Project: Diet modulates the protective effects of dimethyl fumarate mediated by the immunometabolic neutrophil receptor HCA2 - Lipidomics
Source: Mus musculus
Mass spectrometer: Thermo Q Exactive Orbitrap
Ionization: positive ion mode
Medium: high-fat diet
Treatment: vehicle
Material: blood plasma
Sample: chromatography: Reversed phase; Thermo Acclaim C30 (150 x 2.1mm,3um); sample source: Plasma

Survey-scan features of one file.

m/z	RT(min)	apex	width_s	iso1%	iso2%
781.617	9.38	3.6e6	23	-	-
842.626	9.43	7.6e6	17	57	20
1574.107	9.43	3.1e6	13	-	-
1559.173	9.49	6.6e6	18	-	-
1614.143	9.49	6.4e6	20	85	-
868.640	9.49	2.4e6	14	-	-
1505.212	9.54	1.1e7	11	-	-
1605.167	9.54	9.2e6	14	-	-
575.502	9.54	8.5e6	14	49	-
1535.173	9.54	7.1e6	14	131	-
1639.151	9.54	6.4e6	14	-	-
751.602	9.54	3.9e6	14	-	-
1663.149	9.54	3.2e6	14	-	-
1504.129	9.54	8.7e5	18	-	-
1555.148	9.60	5.4e6	31	62	-
1646.121	9.60	5.0e6	27	-	-
1718.124	9.60	4.5e6	17	59	-
341.304	9.60	3.9e6	11	-	-
2581.685	9.60	2.5e6	14	231	-
1626.178	9.60	2.4e6	14	-	-
1796.097	9.67	4.0e6	14	96	63
1629.091	9.67	3.9e6	10	-	-
1531.150	9.67	1.8e6	14	-	-
1668.194	9.73	1.0e7	10	107	-
1721.155	9.73	8.8e6	14	103	53
601.518	9.73	8.6e6	14	40	-
1519.180	9.73	7.9e6	14	93	-
1552.152	9.73	5.5e6	14	-	-
1532.147	9.73	3.1e6	18	-	-
1693.118	9.73	2.6e6	18	75	-
835.685	9.73	2.2e6	13	-	-
2112.931	9.73	1.3e6	18	-	-
1741.112	9.73	8.2e5	13	-	-
1580.161	9.77	9.4e6	21	98	52
1606.174	9.77	8.5e6	17	75	38
1604.158	9.77	8.2e6	17	-	-
692.559	9.77	5.2e6	17	47	-
1664.153	9.77	2.9e6	13	116	-
1744.143	9.77	1.9e6	13	-	-
931.526	9.77	1.2e6	25	-	-
577.517	9.77	7.7e5	17	-	-
846.541	9.77	6.6e5	16	-	-
788.557	9.83	7.6e6	20	44	-
1630.181	9.83	6.8e6	13	109	55
774.543	9.83	3.1e6	25	-	-
1628.163	9.83	2.6e6	31	93	-
1659.139	9.83	2.4e6	16	98	84
1648.138	9.83	1.7e6	28	65	-
924.571	9.83	1.3e6	16	-	-
716.558	9.83	1.2e6	34	-	-
1706.126	9.83	1.1e6	13	-	-
780.589	9.83	7.5e5	16	-	-
863.563	9.89	7.5e6	14	45	-
885.546	9.89	6.1e6	17	78	-
907.529	9.89	2.1e6	13	-	-
1682.127	9.89	1.5e6	14	143	-
814.571	9.89	1.5e6	17	60	-
898.552	9.89	1.2e6	23	-	-
843.581	9.89	7.3e5	16	-	-
780.552	9.95	9.1e6	25	50	-
1481.014	9.95	4.5e6	13	-	-
804.552	9.95	3.9e6	27	52	-
1469.012	9.95	3.5e6	13	81	89
1447.028	9.95	2.5e6	13	78	-
1473.044	9.95	2.1e6	16	-	-
812.546	9.95	1.7e6	13	51	-
721.507	10.00	9.4e6	13	72	-
570.547	10.00	8.2e6	13	42	-
625.519	10.00	8.1e6	16	49	-
439.203	10.00	4.7e6	13	-	-
701.409	10.00	4.0e6	13	-	-
726.462	10.00	3.3e6	13	-	-
788.519	10.00	2.9e6	13	-	-
1495.024	10.00	2.5e6	16	-	-
1438.042	10.00	2.2e6	13	-	-
1442.998	10.00	1.9e6	13	-	-
844.621	10.00	1.8e6	16	60	-
810.500	10.00	1.4e6	12	-	-
828.550	10.00	6.3e5	13	-	-
718.575	10.05	1.1e7	30	43	10
1453.018	10.05	6.1e6	12	-	-
764.558	10.05	6.1e6	20	49	-
1457.012	10.05	3.9e6	12	88	105
609.524	10.05	2.6e6	12	-	-
651.535	10.05	2.3e6	16	49	-
682.539	10.05	2.0e6	13	-	-
1537.180	10.11	5.8e6	17	46	-
886.631	10.11	4.9e6	16	63	-
862.555	10.11	3.4e6	17	-	-
858.559	10.11	2.3e6	13	-	-
1435.032	10.11	2.0e6	12	117	64
874.556	10.11	1.5e6	34	63	-
1474.048	10.11	1.4e6	16	-	-
776.558	10.11	9.2e5	13	-	-
1578.184	10.15	1.1e7	25	91	60
1566.185	10.15	9.3e6	14	95	-
1540.171	10.15	8.6e6	14	98	59
1562.191	10.15	7.5e6	14	95	-
1552.169	10.15	6.2e6	14	81	51
792.553	10.15	5.0e6	14	53	-
